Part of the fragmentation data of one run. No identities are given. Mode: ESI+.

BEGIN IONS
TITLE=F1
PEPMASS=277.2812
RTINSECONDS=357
57.070 9
58.065 6
70.065 12
224.992 8
277.283 100
END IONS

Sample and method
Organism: Homo sapiens
Mass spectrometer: Q Exactive
Clinical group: cystic fibrosis
Treatment: after Trikafta
Title: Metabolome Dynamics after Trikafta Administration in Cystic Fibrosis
